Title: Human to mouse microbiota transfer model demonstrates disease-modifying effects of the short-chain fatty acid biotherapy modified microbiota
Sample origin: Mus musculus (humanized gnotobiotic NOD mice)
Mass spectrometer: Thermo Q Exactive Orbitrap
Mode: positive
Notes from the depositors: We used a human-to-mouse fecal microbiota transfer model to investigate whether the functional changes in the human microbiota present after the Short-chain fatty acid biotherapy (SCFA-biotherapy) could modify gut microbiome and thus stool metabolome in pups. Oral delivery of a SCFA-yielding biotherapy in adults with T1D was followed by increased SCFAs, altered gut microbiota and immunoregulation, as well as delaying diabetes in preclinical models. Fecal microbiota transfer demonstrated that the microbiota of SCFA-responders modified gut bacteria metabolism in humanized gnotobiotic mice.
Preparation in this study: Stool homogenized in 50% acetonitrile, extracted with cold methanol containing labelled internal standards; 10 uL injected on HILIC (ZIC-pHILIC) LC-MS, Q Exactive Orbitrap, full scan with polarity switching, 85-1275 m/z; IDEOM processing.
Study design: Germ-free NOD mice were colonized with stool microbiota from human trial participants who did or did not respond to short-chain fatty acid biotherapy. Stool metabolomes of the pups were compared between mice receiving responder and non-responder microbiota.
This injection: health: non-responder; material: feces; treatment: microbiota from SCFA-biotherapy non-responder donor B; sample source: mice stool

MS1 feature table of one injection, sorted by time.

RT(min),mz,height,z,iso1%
8.57,308.161,1.6e6,-,-
8.59,250.095,4.2e6,-,-
8.59,268.130,3.3e6,-,-
8.59,290.137,1.6e6,-,-
8.59,193.092,1.5e6,-,-
8.59,232.108,1.5e6,-,-
8.60,376.196,3.5e6,-,-
8.60,347.193,2.6e6,-,-
8.60,289.118,2.2e6,-,-
8.60,315.171,1.5e6,-,-
8.60,141.114,1.1e6,-,-
8.62,134.081,5.1e6,-,-
8.62,366.155,1.5e6,-,-
8.62,326.142,1.2e6,-,-
8.63,320.133,3.8e6,-,-
8.63,373.281,2.2e6,-,-
8.63,751.384,1.8e6,-,-
8.63,423.176,1.1e6,-,-
8.65,170.093,3.5e6,-,-
8.65,267.171,2.5e6,-,-
8.65,191.054,1.2e6,-,-
8.65,218.049,1.2e6,-,-
8.65,191.082,1.1e6,-,-
8.66,217.082,2.9e6,-,-
8.66,501.260,2.4e6,-,-
8.66,397.173,1.5e6,-,-
8.66,219.097,1.3e6,-,-
8.66,267.098,1.1e6,-,-
8.68,284.149,4.0e6,-,-
8.68,281.077,2.7e6,-,-
8.68,335.123,1.6e6,-,-
8.68,197.129,1.6e6,-,-
8.68,751.886,1.3e6,-,-
8.68,238.129,1.2e6,-,-
8.68,245.150,1.1e6,-,-
8.69,203.092,2.3e6,-,-
8.69,362.182,2.3e6,-,-
8.69,211.108,1.9e6,-,-
8.69,343.159,1.8e6,-,-
8.69,164.092,1.3e6,-,-
8.69,365.136,1.1e6,-,-
8.71,324.129,4.5e6,-,-
8.71,216.098,2.6e6,-,-
8.71,337.152,1.7e6,-,-
8.71,98.060,1.7e6,-,-
8.71,196.108,1.4e6,-,-
8.71,173.093,1.2e6,-,-
8.72,289.092,5.6e6,-,-
8.72,272.125,2.3e6,-,-
8.72,251.114,2.1e6,-,-
8.72,129.055,1.6e6,-,-
8.72,367.107,1.3e6,-,-
8.72,280.155,1.2e6,-,-
8.74,197.065,2.6e6,-,-
8.74,350.163,2.4e6,-,-
8.74,301.139,2.3e6,-,-
8.74,184.061,1.7e6,-,-
8.74,201.096,1.7e6,-,-
8.74,103.050,1.3e6,-,-
8.74,280.104,1.2e6,-,-
8.74,988.982,1.1e6,-,-
8.75,188.038,2.7e6,-,-
8.75,325.176,1.8e6,-,-
8.75,268.104,1.7e6,-,-
8.77,202.108,4.8e6,-,-
8.77,500.926,2.6e6,-,-
8.78,252.098,2.2e6,-,-
8.78,750.884,2.0e6,-,-
8.80,313.153,1.9e6,-,-
8.81,278.125,4.6e6,-,-
8.81,451.164,3.8e6,1,24
8.81,987.485,2.7e6,2,84
8.81,435.236,2.3e6,-,-
8.81,382.114,2.2e6,-,-
8.81,448.219,1.3e6,-,-
8.81,428.156,1.2e6,-,-
8.81,207.066,1.2e6,-,-
8.84,215.139,3.9e6,-,-
8.84,374.204,2.1e6,-,-
8.84,255.107,1.7e6,-,-
8.84,407.192,1.4e6,-,-
8.84,658.658,1.2e6,-,-
8.86,229.098,2.9e6,-,-
8.86,988.485,1.9e6,-,-
8.86,288.124,1.7e6,-,-
8.86,378.213,1.6e6,-,-
8.86,456.120,1.5e6,-,-
8.86,204.044,1.4e6,-,-
8.86,205.083,1.3e6,-,-
8.86,328.102,1.2e6,-,-
8.87,210.098,3.6e6,-,-
8.87,123.044,1.4e6,-,-
8.87,228.143,1.3e6,-,-
8.87,344.198,1.2e6,-,-
8.89,209.068,1.1e6,-,-
8.89,318.099,1.1e6,-,-
8.90,225.087,1.4e6,-,-
8.92,306.143,2.9e6,-,-
8.92,238.094,2.4e6,-,-
8.92,330.118,2.4e6,-,-
8.92,324.158,2.0e6,-,-
8.92,244.099,1.8e6,-,-
8.92,380.177,1.4e6,-,-
8.92,360.129,1.3e6,-,-
8.93,208.097,3.7e6,-,-
8.95,204.087,4.3e6,-,-
8.95,224.129,3.1e6,-,-
8.95,465.272,2.6e6,-,-
8.95,361.162,1.6e6,-,-
8.95,289.165,1.3e6,-,-
8.96,284.126,3.9e6,-,-
8.96,176.129,2.2e6,-,-
8.96,331.129,1.6e6,-,-
8.96,417.187,1.3e6,-,-
8.96,247.116,1.2e6,-,-
8.98,307.103,2.5e6,-,-
8.98,136.076,1.4e6,-,-
8.98,231.052,1.3e6,-,-
8.98,197.102,1.3e6,-,-
8.98,394.198,1.2e6,-,-
9.01,384.177,5.5e6,-,-
9.01,260.092,2.7e6,-,-
9.01,432.198,2.6e6,-,-
9.01,231.114,2.6e6,-,-
9.01,270.117,2.2e6,-,-
9.01,397.162,1.4e6,-,-
9.01,279.096,1.3e6,-,-
9.01,198.113,1.1e6,-,-
9.01,311.146,1.1e6,-,-
9.02,299.124,6.0e6,-,-
9.02,295.128,3.8e6,-,-
9.02,233.114,1.2e6,-,-
9.02,423.176,1.2e6,-,-
9.02,287.076,1.1e6,-,-
9.04,312.144,3.8e6,-,-
9.04,586.177,2.5e6,-,-
9.04,308.113,2.1e6,-,-
9.04,166.108,1.8e6,-,-
9.04,317.135,1.6e6,-,-
9.04,199.061,1.2e6,-,-
9.05,329.143,1.2e6,-,-
9.05,281.125,1.2e6,-,-
9.07,316.138,3.3e6,-,-
9.07,255.098,1.8e6,-,-
9.07,99.055,1.6e6,-,-
9.07,306.192,1.4e6,-,-
9.07,382.209,1.3e6,-,-
9.08,308.197,4.5e6,-,-
9.08,300.143,2.9e6,-,-
9.08,332.160,2.1e6,-,-
9.10,230.150,4.2e6,-,-
9.10,234.134,4.1e6,-,-
9.10,234.077,3.1e6,-,-
9.10,399.177,1.6e6,-,-
9.10,357.182,1.5e6,-,-
9.10,354.118,1.4e6,-,-
9.10,191.082,1.4e6,-,-
9.10,385.178,1.3e6,-,-
9.10,304.103,1.2e6,-,-
9.12,216.124,2.6e6,-,-
9.13,239.139,2.7e6,-,-
9.13,362.144,1.4e6,-,-
9.13,361.139,1.2e6,-,-
9.13,240.135,1.1e6,-,-
9.15,380.155,1.4e6,-,-
9.15,180.086,1.4e6,-,-
9.15,111.055,1.1e6,-,-
9.15,358.163,1.1e6,-,-
9.16,835.893,2.5e6,1,39
9.16,662.336,1.9e6,-,-
9.16,159.077,1.7e6,-,-
9.16,421.161,1.4e6,-,-
9.16,341.263,1.3e6,-,-
9.18,338.123,2.8e6,-,-
9.18,186.124,2.0e6,-,-
9.18,253.155,1.6e6,-,-
9.18,317.170,1.3e6,-,-
9.18,114.055,1.2e6,-,-
9.19,274.129,5.8e6,-,-
9.19,150.113,4.7e6,-,-
9.21,286.107,2.6e6,-,-
9.22,254.139,4.6e6,-,-
9.22,263.103,1.5e6,-,-
9.22,218.139,1.2e6,-,-
9.22,286.093,1.1e6,-,-
9.22,264.123,1.1e6,-,-
9.24,349.140,3.1e6,-,-
9.24,556.166,1.9e6,-,-
9.24,257.150,1.7e6,-,-
9.24,291.155,1.6e6,-,-
9.24,374.237,1.6e6,-,-
9.24,208.083,1.3e6,-,-
9.24,467.250,1.3e6,-,-
9.24,336.192,1.2e6,-,-
9.25,387.272,2.2e6,-,-
9.25,296.162,2.1e6,-,-
9.25,203.103,1.9e6,-,-
9.25,220.108,1.7e6,-,-
9.25,415.172,1.6e6,-,-
9.25,338.171,1.6e6,-,-
